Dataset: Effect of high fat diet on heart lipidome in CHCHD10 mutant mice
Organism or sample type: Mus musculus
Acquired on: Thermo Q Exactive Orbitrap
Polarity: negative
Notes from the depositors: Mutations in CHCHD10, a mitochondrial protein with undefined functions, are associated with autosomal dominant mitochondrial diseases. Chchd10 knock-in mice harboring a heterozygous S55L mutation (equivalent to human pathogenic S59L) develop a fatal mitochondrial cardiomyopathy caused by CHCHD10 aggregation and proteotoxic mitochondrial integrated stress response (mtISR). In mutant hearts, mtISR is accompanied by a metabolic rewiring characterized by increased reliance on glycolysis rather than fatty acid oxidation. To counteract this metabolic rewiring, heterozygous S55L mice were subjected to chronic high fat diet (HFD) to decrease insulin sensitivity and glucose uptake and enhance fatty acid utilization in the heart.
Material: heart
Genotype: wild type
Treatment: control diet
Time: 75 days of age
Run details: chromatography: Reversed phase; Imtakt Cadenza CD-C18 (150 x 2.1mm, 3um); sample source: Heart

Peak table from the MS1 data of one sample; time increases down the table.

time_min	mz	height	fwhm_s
16.49	850.6261	3.6e5	8
16.49	747.4964	3.6e5	16
16.49	807.5368	4.8e4	10
16.50	781.6306	4.4e5	13
16.50	1529.1278	2.7e5	9
16.50	207.6352	1.4e5	7
16.50	962.5346	1.4e5	6
16.52	722.6121	3.3e5	6
16.52	910.5190	2.9e5	9
16.52	835.4669	2.5e5	10
16.52	873.5502	2.5e5	11
16.52	772.6088	1.6e5	11
16.54	1564.1982	4.7e5	7
16.54	206.7683	1.3e5	8
16.56	723.4970	4.4e5	9
16.56	1558.1041	3.7e5	13
16.56	956.5190	3.4e5	10
16.56	878.5320	2.1e5	10
16.56	827.2016	1.9e5	7
16.56	207.7599	4.7e4	7
16.58	759.5186	5.1e5	8
16.58	825.9353	3.5e5	9
16.58	206.8938	2.6e5	9
16.58	1209.7483	2.1e5	6
16.58	1584.1204	1.9e5	6
16.62	213.8259	1.9e5	7
16.64	1366.9774	2.2e5	66
16.66	869.5659	4.1e5	15
16.68	864.5762	5.3e5	16
16.68	842.5473	4.9e5	14
16.68	221.5154	1.2e5	8
16.68	213.1469	1.1e5	10
16.71	884.8586	3.8e5	9
16.71	221.6410	3.5e5	11
16.71	863.5555	2.7e5	9
16.73	231.9311	4.1e5	8
16.73	205.1476	2.8e5	8
16.75	921.5675	4.4e5	15
16.75	761.9631	3.1e5	8
16.75	886.2584	3.0e5	8
16.75	1193.7538	2.5e5	13
16.77	763.0708	2.0e5	8
16.79	236.1054	6.9e4	6
16.81	825.5058	2.9e5	10
16.81	892.4655	2.4e5	8
16.81	327.2328	7.1e4	9
16.83	758.5131	5.3e5	14
16.83	787.9525	2.5e5	3
16.83	1575.0217	2.5e5	5
16.83	200.9545	7.0e4	7
16.85	585.3287	4.7e5	11
16.85	908.5648	2.9e5	6
16.85	851.5208	2.7e5	7
16.85	872.4844	2.7e5	7
16.87	325.1842	3.1e5	13
16.87	789.1113	1.8e5	7
16.89	918.4829	2.6e5	6
16.91	1265.9816	5.4e5	102
16.91	1585.1212	2.3e5	8
16.91	208.6441	6.5e4	6
16.92	902.5537	5.0e5	13
16.92	775.5474	2.6e5	8
16.92	1466.9691	1.6e5	8
16.92	1366.9776	1.5e5	9
16.94	200.6426	4.8e5	11
16.94	773.5817	4.8e5	10
16.94	1595.1187	3.3e5	16
16.94	801.9748	1.7e5	6
16.94	200.7681	9.4e4	8
16.96	1537.0537	5.3e5	11
16.96	699.4967	5.2e5	10
16.96	772.5293	4.7e5	8
16.96	1584.1197	2.7e5	9
16.96	932.5184	2.3e5	9
16.96	803.1662	2.1e5	9
16.96	200.8934	2.1e5	10
16.96	775.5139	9.6e4	11
16.98	1568.0909	5.0e5	9
16.98	215.3902	7.2e4	9
17.00	854.5337	2.1e5	10
17.02	821.5525	2.3e5	13
17.02	861.6388	1.8e5	7
17.02	909.5497	1.7e5	13
17.04	929.5370	4.7e5	14
17.04	816.5096	4.6e5	14
17.04	1594.1105	4.4e5	8
17.04	207.3978	6.2e4	8
17.06	890.5933	2.8e5	13
17.06	207.1469	2.0e5	10
17.06	1512.0349	1.5e5	7
17.06	1559.0483	1.5e5	8
17.08	725.5133	2.0e5	7
17.08	877.4773	1.6e5	6
17.08	847.4413	1.4e5	8
17.08	1529.0755	1.3e5	9
17.08	771.5158	1.3e5	10
17.08	753.5418	1.1e5	9
17.10	662.4790	1.1e5	10
17.12	878.5546	3.0e5	13
17.12	928.5696	8.9e4	9
17.12	786.5656	8.0e4	7
17.12	932.5610	7.9e4	6
17.13	873.5508	2.7e5	9
17.13	822.5670	2.0e5	13
17.13	958.5329	1.4e5	9
17.13	759.5182	9.0e4	8
17.13	888.4468	8.0e4	8
17.13	1166.9913	7.1e4	8
17.15	740.5471	9.6e4	9
17.15	873.5010	9.6e4	6
17.15	872.4869	7.9e4	10
17.15	883.4921	5.7e4	6
17.17	879.5593	1.4e5	11
17.17	912.5358	1.0e5	8
17.17	918.4824	8.6e4	8
17.17	265.1476	7.2e4	9
17.17	924.5003	7.1e4	7
17.17	939.5399	6.7e4	12
17.19	231.9315	2.8e5	18
17.19	953.5370	2.1e5	12
17.19	894.5466	2.0e5	10
17.19	297.1529	1.1e5	9
17.21	1487.0323	1.8e5	6
17.21	859.5281	9.8e4	8
17.21	766.5709	9.3e4	6
17.21	865.5223	8.2e4	6
17.21	936.4551	7.7e4	8
17.21	473.2824	6.7e4	12
17.21	242.1761	6.4e4	9
17.23	904.5686	5.7e5	9
17.23	816.5459	4.6e5	20
17.23	1522.0841	3.7e5	17
17.23	1496.0698	2.9e5	8
17.23	723.5170	2.9e5	10
17.23	1498.0747	2.1e5	6
17.23	823.4871	1.8e5	8
17.23	801.5039	1.6e5	9
17.23	874.4831	1.4e5	5
17.23	249.9779	9.7e4	15
17.25	899.5654	5.1e5	10
17.25	1478.0220	4.9e5	7
17.25	708.4981	3.1e5	8
17.25	1528.0367	2.7e5	10
17.25	895.5817	2.3e5	7
17.25	1502.0200	1.8e5	5
17.25	947.5836	1.7e5	7
17.25	868.4659	1.5e5	8
17.25	822.4729	1.5e5	6
17.25	689.5595	1.0e5	7
17.27	823.5494	2.8e5	10
17.27	849.5636	2.4e5	6
17.27	808.5492	2.0e5	9
17.27	696.4978	1.8e5	9
17.27	925.5936	1.4e5	5
17.27	1597.1028	1.3e5	6
17.27	346.0554	4.4e4	26
17.29	738.5632	1.8e5	8
17.29	1554.0602	1.6e5	16
17.29	836.4954	1.4e5	8
17.29	1527.0288	1.1e5	6
17.29	806.5340	7.6e4	12
17.31	1581.1091	2.5e5	7
17.31	937.5833	1.4e5	9
17.31	650.9507	9.0e4	11
17.33	744.5634	2.4e5	9
17.33	1596.1013	1.6e5	9
17.33	936.5376	1.6e5	10
17.33	1513.0483	1.6e5	13
17.33	1571.0896	1.6e5	6
17.33	213.3976	1.3e5	7
17.33	930.5835	1.2e5	8
17.33	201.6902	9.8e4	9
17.33	1000.5093	7.1e4	10
17.35	1557.1058	3.5e5	30
17.35	1523.0887	3.3e5	16
17.35	1598.1144	2.6e5	13
17.35	213.1466	2.4e5	11
17.35	734.5115	2.2e5	11
17.35	894.4818	2.0e5	13
17.35	737.5844	1.4e5	14
17.35	763.9670	1.2e5	8
17.37	827.5205	3.1e5	11
17.37	982.5352	2.1e5	9
17.37	848.4850	1.8e5	10
17.38	561.5231	4.1e5	10
17.38	578.5130	1.4e5	13
17.38	1553.0452	1.3e5	8
17.40	865.5914	4.0e5	10
17.40	764.5822	2.8e5	7
17.40	769.5547	2.0e5	6
17.40	1599.1184	1.8e5	10
17.40	787.5724	1.6e5	13
17.40	988.5520	1.3e5	14
17.40	957.5582	1.2e5	13
17.42	1517.1293	3.3e5	9
17.42	868.5632	1.9e5	7
17.42	814.5929	1.4e5	10
17.42	690.0042	1.1e5	8
17.44	1576.1217	1.7e5	15
17.44	1586.1252	9.6e4	5
17.46	878.5551	5.9e5	12
17.46	955.5537	4.9e5	10
17.46	846.5674	3.0e5	9
17.46	768.5565	2.8e5	12
17.46	800.5352	2.5e5	9
17.46	750.5447	2.0e5	8
17.46	554.4786	1.6e5	9
17.46	760.5507	1.3e5	7
17.46	571.4694	1.0e5	5
17.46	725.5134	9.8e4	10
17.46	1227.7736	9.8e4	6
17.46	859.5295	9.2e4	6
17.46	221.8941	8.1e4	9
17.48	946.5798	2.4e5	25
17.48	1539.0696	1.8e5	6
17.48	1594.1381	1.3e5	8
17.48	1559.1075	1.1e5	8
17.50	922.5752	4.2e5	21
17.50	1291.7501	1.2e5	6
17.50	786.5619	4.8e4	6
17.52	848.5820	5.9e5	12
17.52	776.5490	5.8e5	7
17.52	905.5728	2.1e5	9
17.52	807.5194	1.6e5	13
17.52	773.4603	1.6e5	7
17.52	773.6073	1.5e5	8
17.52	940.5242	8.4e4	7
17.52	753.5430	6.8e4	5
17.52	1541.1039	6.5e4	7
17.54	908.5647	2.1e5	7
17.54	857.5142	1.6e5	6
17.54	1275.7558	1.5e5	7
17.54	842.5231	1.1e5	5
17.54	294.1788	9.0e4	8
17.54	857.5663	8.5e4	5
17.54	760.5225	7.6e4	8
17.54	735.5178	7.4e4	7
17.54	689.0043	6.2e4	9
17.56	782.4958	5.7e5	9
17.56	982.6921	3.9e5	13
17.56	1566.9640	1.0e5	21
17.56	379.2680	7.7e4	14
17.58	950.6863	1.2e5	7
17.60	831.4904	4.1e5	9
17.60	1542.0893	2.2e5	5
17.60	1506.0826	1.9e5	8
17.60	817.5125	1.2e5	14
17.60	221.1542	1.0e5	25
17.60	633.8841	1.0e5	18
17.60	650.9478	9.0e4	11
17.61	1538.0942	5.6e5	8
17.61	876.4720	4.3e5	13
17.61	1512.0407	4.1e5	10
17.61	1530.0879	3.6e5	16
17.61	882.4878	2.7e5	14
17.61	1536.0425	2.7e5	13
17.61	934.4496	2.4e5	11
17.61	736.5526	2.4e5	8
17.61	845.4937	1.7e5	6
17.61	1511.0286	1.7e5	11
17.61	297.1526	1.6e5	18
17.61	1266.9853	1.3e5	12
17.61	930.6234	1.3e5	14
17.61	1519.0970	6.7e4	8
17.63	747.5725	5.4e5	11
17.63	830.4763	4.4e5	13
17.63	1249.7801	3.2e5	11
17.63	1554.0873	2.7e5	14
17.63	934.6033	2.6e5	6
17.63	933.5994	2.5e5	11
17.63	1504.0713	1.6e5	9
17.63	236.1051	1.5e5	22
17.63	327.2325	1.4e5	9
17.63	860.4998	1.3e5	8
17.65	1516.0117	5.6e5	11
17.65	787.5962	4.1e5	10
17.65	339.1997	4.0e5	24
17.65	747.0568	4.0e5	13
17.65	325.1842	3.8e5	48
17.65	747.4267	3.2e5	13
17.65	1505.0764	2.5e5	9
17.65	859.5280	1.8e5	16
17.65	1492.0597	1.5e5	8
17.65	570.4663	7.5e4	9
17.67	1524.0501	5.7e5	11
17.67	745.9876	3.7e5	8
17.67	849.5647	3.6e5	6
17.67	231.9315	3.2e5	25
17.67	844.4872	3.0e5	9
17.67	933.4464	2.9e5	13
17.67	894.4430	1.4e5	13
17.67	232.3641	7.7e4	10
17.69	1551.0631	2.6e5	9
17.69	1510.0254	1.5e5	9
17.69	232.3695	8.8e4	10
17.69	892.4424	6.9e4	10
17.71	311.1687	4.3e5	45
17.71	1538.0592	3.5e5	8
17.71	846.4374	2.8e5	11
17.71	1560.0649	2.1e5	6
17.71	938.5435	8.1e4	14
17.73	1233.7837	5.3e5	9
17.73	808.5118	3.5e5	8
17.73	1542.0290	3.4e5	9
17.73	1587.0763	2.2e5	11
17.73	762.5667	2.1e5	10
17.73	219.0143	1.9e5	51
17.73	634.8821	1.9e5	20
17.75	918.5868	5.1e5	9
17.75	265.1474	6.0e4	20
17.77	857.5021	2.5e5	7
17.77	902.4861	2.5e5	9
17.77	473.2821	1.8e5	20
17.77	959.4600	1.7e5	7
17.77	794.5338	1.4e5	8
17.79	858.5253	3.8e5	16
17.79	1541.1162	2.7e5	5
17.79	856.4929	2.6e5	6
17.79	753.5260	1.7e5	9
17.79	294.1787	6.2e4	11
17.81	842.5920	4.9e5	14
17.82	1000.7026	3.0e5	8
17.82	825.5637	2.5e5	9
17.84	823.5512	4.3e5	9
17.84	752.5244	4.1e5	10
17.84	875.5645	4.0e5	7
17.84	824.5471	3.7e5	11
17.84	864.6129	3.7e5	11
17.84	215.0095	2.4e5	34
17.84	1366.9765	1.3e5	6
17.84	763.5691	1.0e5	9
17.86	930.5609	2.7e5	16
17.86	735.5175	1.8e5	9
17.88	1009.5539	2.2e5	15
17.90	897.5897	3.6e5	17
17.90	921.5988	2.3e5	6
17.90	1019.6706	2.0e5	11
17.92	219.9014	5.1e5	11
17.92	1575.1203	2.5e5	16
17.92	907.6181	2.4e5	6
17.92	819.5355	1.7e5	7
17.94	962.5550	4.3e5	15
17.94	879.4560	2.6e5	7
17.94	219.7759	2.0e5	9
17.94	1026.5240	1.9e5	11
17.94	220.1524	9.0e4	10
17.98	883.6061	4.0e5	14
17.98	1008.5513	3.7e5	16
17.98	1574.1156	3.4e5	11
18.00	1583.1168	5.5e5	21
18.00	963.5593	3.1e5	17
18.00	825.5662	2.4e5	7
18.00	1530.0559	2.1e5	6
18.00	1366.9784	2.0e5	13
18.00	949.5894	2.0e5	15
18.00	931.5647	1.6e5	14
18.02	1476.0861	2.1e5	7
18.02	824.5822	2.0e5	11
18.02	1083.5717	1.5e5	13
18.02	636.2777	1.3e5	9
18.02	734.5120	1.3e5	10
18.02	1222.7873	1.2e5	10
18.02	955.5504	1.1e5	7
18.04	673.4815	2.3e5	18
18.05	777.5379	3.0e5	9
18.05	818.5331	2.1e5	5
18.05	874.5026	1.2e5	6
18.05	842.5288	9.4e4	6
18.05	789.9461	8.6e4	8
18.05	208.2084	6.8e4	7
18.07	1501.0985	2.8e5	10
18.07	1539.0633	1.4e5	9
18.07	1014.5663	1.3e5	10
18.07	640.6254	9.0e4	7
18.07	851.6015	4.7e4	7
18.09	1559.1135	2.7e5	5
18.09	311.1686	2.7e5	21
18.09	853.5360	1.7e5	8
18.09	473.2823	1.1e5	9
18.09	1207.7664	9.8e4	7
18.09	674.4843	9.2e4	8
18.11	694.9947	2.8e5	33
18.11	904.5683	2.2e5	6
18.11	1489.0433	1.8e5	3
18.11	1541.0770	1.7e5	9
18.11	1433.0716	1.5e5	7
18.11	814.5017	1.3e5	10
18.11	231.9313	1.3e5	13
18.11	1471.0365	1.2e5	6
18.11	807.4893	1.2e5	7
18.11	690.0046	1.1e5	10
18.11	914.5380	1.1e5	5
18.11	650.9488	1.1e5	6
18.11	841.5201	8.7e4	5
18.13	1524.1003	5.0e5	10
18.13	1446.0345	4.8e5	8
18.13	785.5094	2.3e5	7
18.13	850.5953	2.2e5	10
18.13	1570.1434	1.8e5	6
18.13	723.5833	1.7e5	5
